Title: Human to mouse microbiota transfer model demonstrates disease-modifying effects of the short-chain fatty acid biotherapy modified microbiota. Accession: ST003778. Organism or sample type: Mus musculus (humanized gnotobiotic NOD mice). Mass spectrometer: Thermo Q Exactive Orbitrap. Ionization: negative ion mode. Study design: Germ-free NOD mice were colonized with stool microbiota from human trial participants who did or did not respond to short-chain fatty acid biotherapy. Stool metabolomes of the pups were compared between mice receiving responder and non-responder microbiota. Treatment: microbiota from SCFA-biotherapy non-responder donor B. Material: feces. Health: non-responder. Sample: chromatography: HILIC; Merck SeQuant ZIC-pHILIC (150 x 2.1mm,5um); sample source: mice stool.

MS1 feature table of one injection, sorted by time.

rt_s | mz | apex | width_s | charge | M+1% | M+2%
254 | 235.170 | 2.5e6 | 26 | - | - | -
255 | 219.175 | 2.8e6 | 36 | - | - | -
256 | 610.512 | 2.2e6 | 6 | - | - | -
256 | 369.227 | 1.9e6 | 6 | - | - | -
256 | 340.159 | 2.6e6 | 12 | - | - | -
256 | 325.238 | 2.1e6 | 5 | - | - | -
257 | 324.217 | 2.9e6 | 23 | - | - | -
257 | 179.091 | 2.8e6 | 10 | - | - | -
257 | 183.102 | 2.7e6 | 17 | - | - | -
257 | 377.232 | 2.4e6 | 19 | - | - | -
257 | 441.195 | 2.0e6 | 6 | - | - | -
258 | 281.207 | 3.1e6 | 13 | - | - | -
258 | 269.176 | 2.6e6 | 23 | - | - | -
258 | 393.157 | 2.4e6 | 5 | - | - | -
259 | 459.779 | 3.0e6 | 15 | - | - | -
259 | 267.634 | 3.0e6 | 20 | - | - | -
259 | 322.617 | 2.7e6 | 10 | - | - | -
259 | 425.251 | 2.3e6 | 28 | - | - | -
259 | 251.201 | 2.0e6 | 6 | - | - | -
260 | 247.163 | 2.4e6 | 10 | - | - | -
260 | 391.211 | 2.3e6 | 5 | - | - | -
260 | 91.040 | 1.5e6 | 7 | - | - | -
261 | 582.338 | 2.8e6 | 32 | - | - | -
261 | 359.189 | 2.5e6 | 14 | - | - | -
261 | 582.282 | 2.1e6 | 19 | - | - | -
262 | 281.189 | 2.8e6 | 8 | - | - | -
263 | 199.134 | 2.6e6 | 27 | - | - | -
263 | 397.187 | 2.2e6 | 13 | - | - | -
263 | 349.238 | 1.4e6 | 8 | - | - | -
264 | 442.280 | 2.5e6 | 21 | - | - | -
264 | 373.169 | 2.5e6 | 13 | - | - | -
264 | 410.164 | 2.2e6 | 12 | - | - | -
264 | 376.187 | 2.0e6 | 25 | - | - | -
264 | 327.251 | 1.8e6 | 10 | - | - | -
264 | 259.206 | 1.8e6 | 13 | - | - | -
264 | 445.332 | 1.4e6 | 8 | - | - | -
265 | 325.202 | 3.0e6 | 30 | - | - | -
265 | 275.632 | 2.2e6 | 12 | - | - | -
265 | 512.269 | 1.8e6 | 17 | - | - | -
265 | 258.085 | 2.9e6 | 24 | - | - | -
265 | 268.642 | 2.0e6 | 7 | - | - | -
266 | 359.280 | 2.3e6 | 16 | - | - | -
266 | 468.236 | 2.3e6 | 5 | - | - | -
266 | 487.306 | 2.1e6 | 26 | - | - | -
266 | 447.311 | 2.0e6 | 15 | - | - | -
267 | 395.168 | 1.8e6 | 5 | - | - | -
268 | 281.290 | 2.4e6 | 10 | - | - | -
268 | 390.202 | 1.9e6 | 16 | - | - | -
268 | 267.160 | 1.6e6 | 9 | - | - | -
269 | 399.275 | 2.4e6 | 23 | - | - | -
269 | 197.118 | 2.1e6 | 23 | - | - | -
269 | 449.327 | 1.9e6 | 23 | - | - | -
269 | 489.321 | 1.6e6 | 10 | - | - | -
270 | 475.256 | 2.3e6 | 17 | - | - | -
270 | 579.263 | 1.5e6 | 7 | - | - | -
271 | 455.320 | 2.6e6 | 26 | - | - | -
271 | 94.980 | 1.8e6 | 101 | - | - | -
271 | 285.207 | 1.7e6 | 14 | - | - | -
272 | 441.195 | 2.0e6 | 7 | - | - | -
274 | 390.273 | 2.9e6 | 27 | - | - | -
274 | 241.145 | 1.9e6 | 14 | - | - | -
274 | 275.115 | 1.5e6 | 13 | - | - | -
274 | 169.087 | 1.4e6 | 22 | - | - | -
275 | 294.148 | 2.6e6 | 23 | - | - | -
275 | 233.117 | 2.4e6 | 12 | - | - | -
275 | 253.144 | 2.1e6 | 20 | - | - | -
275 | 340.159 | 2.1e6 | 12 | - | - | -
275 | 391.212 | 1.9e6 | 23 | - | - | -
275 | 364.187 | 1.9e6 | 5 | - | - | -
275 | 301.143 | 1.7e6 | 34 | - | - | -
275 | 333.007 | 2.3e6 | 15 | - | - | -
275 | 277.201 | 2.2e6 | 7 | - | - | -
276 | 490.361 | 2.3e6 | 24 | - | - | -
276 | 263.141 | 2.3e6 | 9 | - | - | -
276 | 410.228 | 2.2e6 | 22 | - | - | -
276 | 911.497 | 2.1e6 | 9 | - | - | -
276 | 264.138 | 2.1e6 | 14 | - | - | -
276 | 440.266 | 2.0e6 | 16 | - | - | -
276 | 340.187 | 1.9e6 | 8 | - | - | -
276 | 397.259 | 1.8e6 | 20 | - | - | -
276 | 261.127 | 1.8e6 | 5 | - | - | -
276 | 395.243 | 1.7e6 | 13 | - | - | -
276 | 224.093 | 1.6e6 | 5 | - | - | -
276 | 378.200 | 1.4e6 | 8 | - | - | -
277 | 460.283 | 3.1e6 | 23 | - | - | -
277 | 115.076 | 2.9e6 | 5 | - | - | -
277 | 941.509 | 2.8e6 | 19 | - | - | -
277 | 618.325 | 2.5e6 | 5 | - | - | -
277 | 520.332 | 2.2e6 | 20 | - | - | -
277 | 369.227 | 2.2e6 | 21 | - | - | -
277 | 374.170 | 1.8e6 | 10 | - | - | -
277 | 473.328 | 1.7e6 | 10 | - | - | -
277 | 537.486 | 1.6e6 | 8 | - | - | -
277 | 271.129 | 1.3e6 | 7 | - | - | -
278 | 589.302 | 2.9e6 | 14 | - | - | -
278 | 129.056 | 2.2e6 | 8 | - | - | -
278 | 399.192 | 2.1e6 | 6 | - | - | -
278 | 456.260 | 2.0e6 | 25 | - | - | -
278 | 267.160 | 2.0e6 | 9 | - | - | -
278 | 431.251 | 1.8e6 | 11 | - | - | -
278 | 233.102 | 1.8e6 | 5 | - | - | -
278 | 450.296 | 1.7e6 | 10 | - | - | -
278 | 478.291 | 1.6e6 | 9 | - | - | -
279 | 300.193 | 2.4e6 | 7 | - | - | -
279 | 425.290 | 2.4e6 | 14 | - | - | -
279 | 490.218 | 1.6e6 | 12 | - | - | -
279 | 311.161 | 1.3e6 | 12 | - | - | -
280 | 385.223 | 3.0e6 | 8 | - | - | -
280 | 211.098 | 2.9e6 | 32 | - | - | -
280 | 276.138 | 2.7e6 | 16 | - | - | -
280 | 300.140 | 2.7e6 | 14 | - | - | -
280 | 540.256 | 2.5e6 | 7 | - | - | -
280 | 425.217 | 2.5e6 | 14 | - | - | -
280 | 163.105 | 2.0e6 | 5 | - | - | -
280 | 381.191 | 1.6e6 | 7 | - | - | -
281 | 200.594 | 3.1e6 | 5 | - | - | -
281 | 430.226 | 3.1e6 | 6 | - | - | -
281 | 387.238 | 2.9e6 | 8 | - | - | -
281 | 448.237 | 2.8e6 | 5 | - | - | -
281 | 423.205 | 2.7e6 | 9 | - | - | -
281 | 383.207 | 2.7e6 | 7 | - | - | -
281 | 565.323 | 2.4e6 | 7 | - | - | -
281 | 367.212 | 2.4e6 | 28 | - | - | -
281 | 317.197 | 2.4e6 | 5 | - | - | -
281 | 384.595 | 2.2e6 | 4 | - | - | -
281 | 245.644 | 2.2e6 | 6 | - | - | -
281 | 483.236 | 2.2e6 | 4 | - | - | -
281 | 403.202 | 2.1e6 | 7 | - | - | -
281 | 233.604 | 1.9e6 | 5 | - | - | -
281 | 304.117 | 1.9e6 | 6 | - | - | -
281 | 423.177 | 1.9e6 | 6 | - | - | -
281 | 157.087 | 1.8e6 | 9 | - | - | -
281 | 222.118 | 1.7e6 | 5 | - | - | -
281 | 781.350 | 1.7e6 | 5 | - | - | -
281 | 489.273 | 1.6e6 | 9 | - | - | -
281 | 235.152 | 1.6e6 | 7 | - | - | -
281 | 223.615 | 1.6e6 | 4 | - | - | -
281 | 445.242 | 1.5e6 | 7 | - | - | -
281 | 303.218 | 1.5e6 | 12 | - | - | -
281 | 232.642 | 1.5e6 | 4 | - | - | -
281 | 446.707 | 1.5e6 | 5 | - | - | -
281 | 154.062 | 1.4e6 | 5 | - | - | -
281 | 341.159 | 1.3e6 | 4 | - | - | -
281 | 120.012 | 1.3e6 | 11 | - | - | -
282 | 150.097 | 2.6e6 | 5 | - | - | -
282 | 271.155 | 2.5e6 | 5 | - | - | -
282 | 373.168 | 2.5e6 | 12 | - | - | -
282 | 323.659 | 1.9e6 | 5 | - | - | -
282 | 265.145 | 1.8e6 | 6 | - | - | -
282 | 327.181 | 1.8e6 | 5 | - | - | -
282 | 365.196 | 1.6e6 | 7 | - | - | -
282 | 293.133 | 1.6e6 | 4 | - | - | -
282 | 187.097 | 1.4e6 | 4 | - | - | -
282 | 203.100 | 1.4e6 | 5 | - | - | -
282 | 191.100 | 1.2e6 | 4 | - | - | -
282 | 457.193 | 1.1e6 | 7 | - | - | -
282 | 351.217 | 1.0e6 | 6 | - | - | -
282 | 235.170 | 9.7e5 | 17 | - | - | -
283 | 301.202 | 3.0e6 | 7 | - | - | -
283 | 319.074 | 1.4e6 | 9 | - | - | -
283 | 266.127 | 1.2e6 | 7 | - | - | -
284 | 281.281 | 1.5e6 | 4 | - | - | -
284 | 601.287 | 1.5e6 | 13 | - | - | -
284 | 985.469 | 1.5e6 | 5 | - | - | -
285 | 580.327 | 1.1e6 | 4 | - | - | -
285 | 389.253 | 6.1e5 | 5 | - | - | -
286 | 237.040 | 1.0e6 | 11 | - | - | -
287 | 225.161 | 1.7e6 | 14 | - | - | -
287 | 324.218 | 9.4e5 | 7 | - | - | -
287 | 375.292 | 9.2e5 | 8 | - | - | -
288 | 359.280 | 1.2e6 | 7 | - | - | -
288 | 445.200 | 9.7e5 | 14 | - | - | -
288 | 487.306 | 9.2e5 | 9 | - | - | -
289 | 367.178 | 9.0e5 | 12 | - | - | -
290 | 618.326 | 9.2e5 | 5 | - | - | -
290 | 447.346 | 7.2e5 | 5 | - | - | -
290 | 265.217 | 5.1e5 | 6 | - | - | -
291 | 340.159 | 1.5e6 | 13 | - | - | -
291 | 515.122 | 9.5e5 | 8 | - | - | -
291 | 397.259 | 7.7e5 | 7 | - | - | -
292 | 295.264 | 8.6e5 | 9 | - | - | -
292 | 489.322 | 8.5e5 | 9 | - | - | -
292 | 292.146 | 8.1e5 | 5 | - | - | -
292 | 271.167 | 7.8e5 | 10 | - | - | -
293 | 237.124 | 7.1e5 | 34 | - | - | -
294 | 492.292 | 1.3e6 | 10 | - | - | -
294 | 601.287 | 1.0e6 | 5 | - | - | -
294 | 100.985 | 1.0e6 | 12 | - | - | -
294 | 447.311 | 7.6e5 | 8 | - | - | -
294 | 195.091 | 2.3e6 | 5 | - | - | -
294 | 365.233 | 1.2e6 | 9 | - | - | -
294 | 305.107 | 9.5e5 | 12 | - | - | -
294 | 237.078 | 8.9e5 | 5 | - | - | -
295 | 425.289 | 2.3e6 | 7 | - | - | -
295 | 815.566 | 1.6e6 | 6 | - | - | -
295 | 307.083 | 1.1e6 | 20 | - | - | -
295 | 465.326 | 1.1e6 | 7 | - | - | -
295 | 120.012 | 1.0e6 | 10 | - | - | -
295 | 213.113 | 1.0e6 | 6 | - | - | -
295 | 422.263 | 1.0e6 | 7 | - | - | -
295 | 227.092 | 9.3e5 | 26 | - | - | -
295 | 375.274 | 9.3e5 | 10 | - | - | -
295 | 303.218 | 9.0e5 | 5 | - | - | -
295 | 377.172 | 7.9e5 | 11 | - | - | -
295 | 333.207 | 7.4e5 | 8 | - | - | -
295 | 399.275 | 7.2e5 | 10 | - | - | -
296 | 115.076 | 2.3e6 | 23 | - | - | -
296 | 224.093 | 2.0e6 | 27 | - | - | -
296 | 466.292 | 1.9e6 | 7 | - | - | -
296 | 340.212 | 1.7e6 | 7 | - | - | -
296 | 298.635 | 1.6e6 | 9 | - | - | -
296 | 348.158 | 1.5e6 | 9 | - | - | -
296 | 341.160 | 1.3e6 | 13 | - | - | -
296 | 316.167 | 1.2e6 | 10 | - | - | -
296 | 493.267 | 1.2e6 | 7 | - | - | -
296 | 407.781 | 1.1e6 | 5 | - | - | -
296 | 227.104 | 8.1e5 | 31 | - | - | -
296 | 233.605 | 8.1e5 | 7 | - | - | -
296 | 363.180 | 7.9e5 | 14 | - | - | -
296 | 329.066 | 6.5e5 | 29 | - | - | -
297 | 150.097 | 3.0e6 | 5 | - | - | -
297 | 405.201 | 3.0e6 | 6 | 2 | 47 | -
297 | 431.251 | 3.0e6 | 5 | - | - | -
297 | 272.093 | 2.8e6 | 14 | - | - | -
297 | 241.115 | 2.8e6 | 5 | 2 | 32 | -
297 | 314.209 | 2.7e6 | 6 | - | - | -
297 | 297.171 | 2.7e6 | 7 | - | - | -
297 | 357.191 | 2.6e6 | 7 | - | - | -
297 | 325.141 | 2.6e6 | 6 | - | - | -
297 | 378.201 | 2.4e6 | 6 | - | - | -
297 | 315.143 | 2.4e6 | 5 | - | - | -
297 | 283.131 | 2.3e6 | 5 | - | - | -
297 | 347.244 | 2.2e6 | 6 | - | - | -
297 | 448.237 | 2.0e6 | 5 | - | - | -
297 | 219.588 | 2.0e6 | 4 | - | - | -
297 | 341.117 | 2.0e6 | 10 | - | - | -
297 | 261.128 | 1.9e6 | 11 | - | - | -
297 | 833.875 | 1.9e6 | 5 | - | - | -
297 | 483.237 | 1.8e6 | 5 | - | - | -
297 | 203.084 | 1.8e6 | 7 | - | - | -
297 | 267.160 | 1.8e6 | 7 | - | - | -
297 | 315.181 | 1.8e6 | 10 | - | - | -
297 | 275.114 | 1.8e6 | 5 | - | - | -
297 | 192.063 | 1.6e6 | 6 | - | - | -
297 | 193.070 | 1.6e6 | 5 | - | - | -
297 | 633.509 | 1.5e6 | 4 | - | - | -
297 | 275.187 | 1.5e6 | 5 | - | - | -
297 | 200.594 | 1.4e6 | 7 | - | - | -
297 | 223.615 | 1.4e6 | 5 | - | - | -
297 | 408.149 | 1.3e6 | 5 | - | - | -
297 | 365.196 | 1.2e6 | 15 | - | - | -
297 | 539.250 | 1.2e6 | 6 | - | - | -
297 | 381.192 | 1.1e6 | 5 | - | - | -
297 | 391.208 | 1.1e6 | 6 | - | - | -
297 | 199.098 | 1.1e6 | 10 | - | - | -
297 | 269.176 | 1.1e6 | 6 | - | - | -
297 | 154.062 | 1.1e6 | 12 | - | - | -
297 | 173.118 | 1.0e6 | 7 | - | - | -
297 | 271.130 | 1.0e6 | 12 | - | - | -
297 | 435.177 | 9.9e5 | 8 | - | - | -
297 | 336.109 | 9.9e5 | 31 | - | - | -
297 | 327.157 | 9.9e5 | 13 | - | - | -
297 | 356.135 | 9.7e5 | 5 | - | - | -
297 | 349.093 | 9.2e5 | 14 | - | - | -
297 | 489.237 | 9.2e5 | 13 | - | - | -
297 | 349.163 | 8.8e5 | 7 | - | - | -
297 | 371.183 | 8.8e5 | 11 | - | - | -
297 | 362.124 | 8.7e5 | 11 | - | - | -
297 | 257.114 | 8.6e5 | 11 | - | - | -
297 | 333.147 | 8.3e5 | 14 | - | - | -
297 | 303.181 | 8.3e5 | 12 | - | - | -
297 | 253.119 | 7.8e5 | 10 | - | - | -
297 | 335.161 | 7.1e5 | 11 | - | - | -
298 | 341.197 | 3.0e6 | 7 | - | - | -
298 | 389.164 | 2.9e6 | 5 | - | - | -
298 | 269.127 | 2.9e6 | 8 | - | - | -
298 | 356.183 | 2.7e6 | 10 | - | - | -
298 | 324.157 | 2.4e6 | 5 | - | - | -
298 | 357.166 | 2.4e6 | 10 | - | - | -
298 | 271.154 | 2.4e6 | 8 | - | - | -
298 | 432.242 | 2.3e6 | 5 | - | - | -
298 | 276.639 | 2.2e6 | 5 | - | - | -
298 | 251.121 | 2.2e6 | 5 | - | - | -
298 | 214.108 | 2.2e6 | 12 | - | - | -
298 | 450.224 | 2.1e6 | 6 | - | - | -
298 | 129.056 | 2.0e6 | 33 | - | - | -
298 | 224.609 | 2.0e6 | 4 | - | - | -
298 | 455.731 | 2.0e6 | 8 | - | - | -
298 | 232.114 | 1.9e6 | 5 | - | - | -
298 | 505.744 | 1.8e6 | 5 | - | - | -
298 | 201.113 | 1.8e6 | 10 | - | - | -
298 | 364.187 | 1.7e6 | 9 | - | - | -
298 | 318.150 | 1.6e6 | 6 | - | - | -
298 | 215.617 | 1.6e6 | 5 | - | - | -
298 | 403.202 | 1.6e6 | 6 | - | - | -
298 | 245.139 | 1.6e6 | 7 | - | - | -
298 | 429.201 | 1.5e6 | 13 | - | - | -
298 | 281.140 | 1.5e6 | 8 | - | - | -
298 | 260.615 | 1.4e6 | 5 | - | - | -
298 | 465.235 | 1.4e6 | 5 | - | - | -
298 | 202.075 | 1.4e6 | 6 | - | - | -
298 | 289.165 | 1.4e6 | 7 | - | - | -
298 | 390.166 | 1.4e6 | 7 | - | - | -
298 | 533.261 | 1.4e6 | 6 | - | - | -
298 | 603.325 | 1.4e6 | 5 | - | - | -
298 | 389.251 | 1.3e6 | 12 | - | - | -
298 | 299.186 | 1.3e6 | 5 | - | - | -
298 | 278.103 | 1.2e6 | 25 | - | - | -
298 | 318.067 | 1.2e6 | 11 | - | - | -
298 | 504.753 | 1.2e6 | 5 | - | - | -
298 | 349.201 | 1.2e6 | 19 | - | - | -
298 | 367.151 | 1.2e6 | 11 | - | - | -
298 | 421.209 | 1.2e6 | 7 | - | - | -
298 | 334.177 | 1.1e6 | 11 | - | - | -
298 | 329.197 | 1.1e6 | 7 | - | - | -
298 | 279.087 | 1.1e6 | 24 | - | - | -
298 | 351.181 | 1.1e6 | 12 | - | - | -
298 | 405.159 | 1.1e6 | 10 | - | - | -
298 | 289.111 | 9.9e5 | 31 | - | - | -
298 | 301.165 | 9.8e5 | 5 | - | - | -
298 | 342.164 | 9.8e5 | 8 | - | - | -
298 | 360.156 | 9.7e5 | 9 | - | - | -
298 | 635.524 | 9.6e5 | 5 | - | - | -
298 | 253.145 | 8.9e5 | 10 | - | - | -
298 | 379.211 | 8.8e5 | 11 | - | - | -
298 | 375.202 | 8.5e5 | 7 | - | - | -
298 | 489.271 | 8.3e5 | 4 | - | - | -
298 | 296.114 | 7.3e5 | 13 | - | - | -
298 | 232.063 | 6.7e5 | 28 | - | - | -
299 | 339.180 | 2.2e6 | 6 | - | - | -
299 | 157.087 | 2.0e6 | 8 | - | - | -
299 | 316.187 | 1.9e6 | 12 | - | - | -
299 | 401.217 | 1.9e6 | 6 | - | - | -
299 | 247.599 | 1.9e6 | 5 | - | - | -
299 | 299.149 | 1.6e6 | 25 | - | - | -
299 | 361.140 | 1.5e6 | 13 | - | - | -
299 | 255.135 | 1.5e6 | 9 | - | - | -
299 | 393.264 | 1.5e6 | 7 | - | - | -
299 | 327.102 | 1.4e6 | 10 | - | - | -
299 | 297.146 | 1.4e6 | 27 | - | - | -
299 | 363.155 | 1.3e6 | 6 | - | - | -
299 | 202.595 | 1.2e6 | 5 | - | - | -
299 | 501.233 | 1.2e6 | 6 | - | - | -
299 | 284.113 | 1.2e6 | 5 | - | - | -
299 | 379.249 | 1.2e6 | 6 | - | - | -
299 | 319.212 | 1.1e6 | 5 | - | - | -
299 | 338.172 | 9.0e5 | 5 | - | - | -
299 | 376.160 | 8.5e5 | 11 | - | - | -
299 | 446.219 | 8.2e5 | 15 | - | - | -
299 | 345.167 | 8.1e5 | 11 | - | - | -
300 | 393.166 | 2.5e6 | 8 | - | - | -
300 | 185.106 | 1.9e6 | 8 | - | - | -
300 | 353.172 | 1.8e6 | 15 | - | - | -
300 | 660.319 | 1.4e6 | 10 | - | - | -
300 | 421.161 | 1.3e6 | 15 | - | - | -
300 | 809.396 | 1.3e6 | 5 | - | - | -
300 | 358.197 | 1.2e6 | 17 | - | - | -
300 | 329.657 | 1.0e6 | 7 | - | - | -
300 | 477.199 | 9.7e5 | 13 | - | - | -
300 | 351.158 | 9.1e5 | 11 | - | - | -
300 | 308.114 | 8.2e5 | 26 | - | - | -
300 | 449.108 | 7.2e5 | 21 | - | - | -
300 | 322.093 | 6.7e5 | 40 | - | - | -
301 | 639.155 | 2.0e6 | 23 | - | - | -
301 | 269.462 | 1.8e6 | 7 | - | - | -
301 | 284.126 | 1.4e6 | 10 | - | - | -
301 | 377.088 | 1.2e6 | 39 | - | - | -
301 | 200.093 | 1.2e6 | 26 | - | - | -
302 | 241.119 | 1.5e6 | 18 | - | - | -
302 | 229.119 | 9.1e5 | 25 | - | - | -
302 | 426.160 | 8.1e5 | 6 | - | - | -
302 | 297.097 | 7.7e5 | 28 | - | - | -
302 | 372.216 | 7.2e5 | 20 | - | - | -
303 | 335.077 | 8.2e5 | 19 | - | - | -
303 | 306.098 | 7.2e5 | 27 | - | - | -
303 | 247.111 | 6.9e5 | 12 | - | - | -
303 | 309.222 | 5.5e5 | 14 | - | - | -
303 | 455.319 | 4.7e5 | 8 | - | - | -
304 | 254.102 | 1.6e6 | 26 | - | - | -
304 | 465.302 | 1.2e6 | 14 | - | - | -
304 | 219.175 | 6.5e5 | 30 | - | - | -
304 | 279.207 | 6.4e5 | 7 | - | - | -
304 | 376.103 | 5.8e5 | 35 | - | - | -
304 | 309.098 | 5.6e5 | 31 | - | - | -
304 | 368.134 | 5.3e5 | 6 | - | - | -
304 | 364.104 | 5.3e5 | 31 | - | - | -
304 | 315.072 | 4.7e5 | 29 | - | - | -
304 | 280.220 | 4.6e5 | 15 | - | - | -
304 | 365.135 | 1.0e6 | 24 | - | - | -
304 | 263.058 | 8.0e5 | 32 | - | - | -
304 | 649.272 | 6.4e5 | 9 | - | - | -
304 | 339.107 | 6.1e5 | 25 | - | - | -
304 | 256.082 | 5.2e5 | 4 | - | - | -
304 | 241.108 | 4.9e5 | 54 | - | - | -
305 | 297.112 | 1.9e6 | 24 | - | - | -
305 | 347.077 | 8.0e5 | 25 | - | - | -
305 | 361.162 | 6.9e5 | 15 | - | - | -
305 | 407.149 | 5.7e5 | 15 | - | - | -
305 | 215.092 | 4.7e5 | 11 | - | - | -
305 | 172.098 | 4.5e5 | 21 | - | - | -
